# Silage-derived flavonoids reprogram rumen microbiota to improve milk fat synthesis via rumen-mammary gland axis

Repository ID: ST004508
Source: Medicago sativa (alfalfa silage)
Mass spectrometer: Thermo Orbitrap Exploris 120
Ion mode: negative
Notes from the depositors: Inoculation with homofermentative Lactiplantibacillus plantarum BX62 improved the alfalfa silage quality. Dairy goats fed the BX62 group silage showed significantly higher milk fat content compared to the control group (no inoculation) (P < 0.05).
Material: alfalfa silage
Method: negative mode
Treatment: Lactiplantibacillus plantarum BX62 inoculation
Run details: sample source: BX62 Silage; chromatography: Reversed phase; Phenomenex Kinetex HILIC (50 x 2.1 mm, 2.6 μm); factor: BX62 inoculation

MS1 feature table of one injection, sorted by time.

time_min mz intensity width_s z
4.36 412.305 1.0e6 3 -
4.36 513.370 9.8e5 3 -
4.37 424.305 3.4e6 5 1
4.37 591.755 1.7e6 7 -
4.37 381.263 1.2e6 6 1
4.37 257.138 9.8e5 4 -
4.37 1003.533 9.7e5 7 -
4.38 585.293 2.7e6 10 -
4.38 541.194 1.3e6 5 -
4.38 345.182 6.8e6 3 1
4.38 1043.540 4.7e6 6 1
4.38 289.180 3.7e6 4 1
4.39 313.077 7.8e6 3 1
4.39 1031.543 5.6e6 8 -
4.39 1044.042 2.2e6 4 2
4.39 269.175 2.0e6 4 -
4.39 339.216 1.9e6 3 -
4.39 91.022 1.3e6 3 -
4.40 277.180 4.4e6 3 1
4.40 1058.502 3.7e6 9 -
4.40 341.232 1.9e6 5 -
4.40 297.046 1.6e6 3 -
4.40 1023.511 1.6e6 8 1
4.40 263.058 1.4e6 7 -
4.40 433.234 9.9e5 10 -
4.40 1057.498 4.9e6 8 2
4.40 397.258 4.4e6 5 1
4.40 1041.487 3.3e6 13 -
4.40 591.253 2.8e6 7 1
4.40 373.149 1.7e6 9 -
4.40 440.246 1.1e6 6 -
4.41 506.242 2.8e6 12 2
4.41 350.232 2.3e6 5 -
4.41 243.195 1.9e6 3 -
4.41 89.026 1.0e6 2 -
4.42 586.243 1.1e6 7 2
4.42 616.253 7.1e6 6 2
4.42 501.320 6.5e6 3 1
4.42 233.154 3.9e6 3 1
4.42 378.248 2.2e6 2 -
4.42 1059.003 1.4e6 10 -
4.42 247.169 1.4e6 3 -
4.42 631.513 1.3e6 2 -
4.42 976.510 9.7e5 3 2
4.43 353.159 1.4e6 6 -
4.43 306.206 2.8e6 7 1
4.43 414.274 1.3e6 3 -
4.44 327.172 4.5e6 5 -
4.44 215.164 3.5e6 3 1
4.44 1043.496 2.8e6 12 1
4.44 535.398 2.7e6 4 1
4.44 609.471 2.1e6 2 -
4.44 1013.487 1.3e6 10 -
4.44 515.251 1.2e6 7 -
4.44 509.382 1.1e6 2 -
4.44 364.248 1.1e6 5 -
4.44 607.455 1.1e6 3 -
4.45 447.237 2.8e6 3 -
4.45 394.258 2.1e6 5 1
4.45 420.273 1.4e6 4 -
4.45 583.398 1.1e6 3 -
4.45 383.242 5.7e6 4 1
4.45 456.274 4.0e6 5 1
4.45 426.321 3.4e6 3 1
4.45 375.213 3.3e6 5 1
4.45 458.290 3.1e6 4 1
4.45 337.237 2.8e6 4 -
4.45 73.304 2.2e6 3 -
4.45 449.253 2.2e6 3 1
4.45 637.430 2.1e6 13 1
4.45 1011.519 1.8e6 4 1
4.45 405.225 1.5e6 5 -
4.45 487.288 1.3e6 3 1
4.45 359.205 1.2e6 2 -
4.45 639.445 1.2e6 12 -
4.45 251.164 1.1e6 3 -
4.46 339.253 2.7e6 4 1
4.46 733.350 2.7e6 4 2
4.46 353.268 2.3e6 2 -
4.46 378.187 1.4e6 4 -
4.46 351.169 1.4e6 5 -
4.46 473.274 1.3e6 3 -
4.46 623.248 1.3e6 4 1
4.46 351.253 1.1e6 2 -
4.47 356.206 2.7e6 4 1
4.47 381.226 2.6e6 5 1
4.47 393.136 2.5e6 3 -
4.47 353.231 1.3e6 8 -
4.47 579.252 1.2e6 8 -
4.47 625.408 2.6e6 3 1
4.47 411.274 1.9e6 5 -
4.47 171.102 1.4e6 4 -
4.47 407.279 1.1e6 4 -
4.48 619.419 4.7e6 3 1
4.48 382.295 1.8e6 3 -
4.48 463.197 1.3e6 6 -
4.48 273.185 1.1e6 3 -
4.48 379.247 1.0e6 9 -
4.48 223.133 9.5e5 5 -
4.49 405.263 4.8e6 3 1
4.49 601.408 2.0e6 4 1
4.49 564.249 2.0e6 11 2
4.49 331.247 1.8e6 4 -
4.49 183.138 1.8e6 3 -
4.49 357.264 1.4e6 6 -
4.49 372.201 1.3e6 4 -
4.49 1089.668 1.1e6 2 1
4.49 399.237 1.1e6 4 -
4.49 559.325 9.4e5 4 -
4.50 88.384 1.4e6 2 -
4.50 387.273 1.1e6 3 -
4.51 355.247 3.1e6 3 -
4.51 281.211 2.3e6 6 1
4.51 279.196 1.4e6 5 -
4.51 341.195 1.4e6 4 -
4.51 271.190 1.3e6 3 -
4.51 267.196 1.1e6 5 -
4.51 463.232 3.8e6 8 1
4.51 189.251 2.5e6 2 -
4.51 897.482 2.5e6 4 1
4.51 409.269 1.7e6 4 1
4.51 141.016 1.4e6 10 -
4.51 409.187 1.1e6 6 -
4.51 410.193 1.0e6 6 -
4.52 521.266 5.0e6 4 2
4.52 448.237 3.5e6 4 2
4.52 831.428 2.3e6 4 1
4.52 393.227 1.6e6 4 1
4.52 480.197 1.1e6 14 -
4.53 171.138 7.4e6 3 1
4.54 377.229 3.1e6 8 1
4.54 390.263 1.4e6 3 -
4.54 393.120 1.2e6 13 -
4.54 365.232 9.8e5 8 -
4.55 1037.528 7.3e6 4 1
4.55 185.117 5.2e6 3 1
4.55 613.442 4.7e6 3 1
4.55 479.194 4.3e6 13 -
4.55 1091.684 3.9e6 3 1
4.55 88.385 2.9e6 4 -
4.55 297.152 2.7e6 20 -
4.55 460.306 2.1e6 3 1
4.55 635.412 1.8e6 21 1
4.55 489.304 1.4e6 4 -
4.55 88.496 1.2e6 4 -
4.55 1043.547 1.1e6 4 1
4.55 407.240 1.0e6 8 -
4.55 385.258 6.8e6 4 1
4.55 73.807 2.5e6 3 -
4.55 358.222 2.3e6 4 -
4.55 611.486 2.1e6 2 1
4.55 563.249 1.9e6 11 -
4.55 1055.539 1.7e6 4 2
4.55 408.237 1.4e6 4 -
4.56 352.247 3.1e6 4 1
4.56 424.268 1.2e6 4 1
4.57 283.227 2.8e6 4 1
4.57 413.289 1.8e6 5 1
4.57 366.263 1.4e6 3 -
4.57 241.180 1.8e6 4 -
4.57 1105.516 1.7e6 6 1
4.57 383.267 1.2e6 3 -
4.58 399.273 1.7e6 8 -
4.58 479.289 1.1e6 4 -
4.58 590.448 4.0e6 6 -
4.59 221.154 1.3e6 4 -
4.60 1103.515 3.1e6 7 1
4.60 396.273 2.8e6 4 1
4.60 405.263 1.8e6 4 1
4.60 645.362 1.4e6 6 1
4.60 579.294 1.2e6 3 -
4.61 444.258 2.3e6 5 1
4.61 362.245 1.8e6 4 -
4.61 417.239 5.4e6 5 1
4.61 395.241 4.3e6 3 1
4.61 401.289 3.1e6 3 1
4.61 269.211 3.1e6 11 1
4.61 881.414 1.5e6 5 -
4.61 199.133 1.1e6 4 -
4.62 607.456 6.8e6 3 1
4.62 404.278 3.2e6 3 1
4.62 277.216 3.1e6 8 -
4.62 367.247 1.7e6 4 1
4.62 233.084 9.8e5 6 -
4.62 386.289 9.7e5 5 -
4.63 347.198 5.9e6 4 1
4.63 605.440 2.2e6 3 1
4.63 925.516 1.6e6 5 1
4.63 909.482 4.7e6 5 1
4.63 567.461 2.2e6 4 1
4.63 419.255 1.0e6 3 -
4.64 395.278 5.8e6 3 1
4.64 314.240 4.5e6 11 -
4.64 383.279 2.6e6 3 -
4.64 250.144 2.6e6 3 -
4.64 469.290 2.1e6 4 1
4.64 299.221 1.3e6 3 -
4.64 307.203 1.1e6 2 -
4.65 477.126 2.1e6 2 -
4.65 225.061 1.2e6 2 -
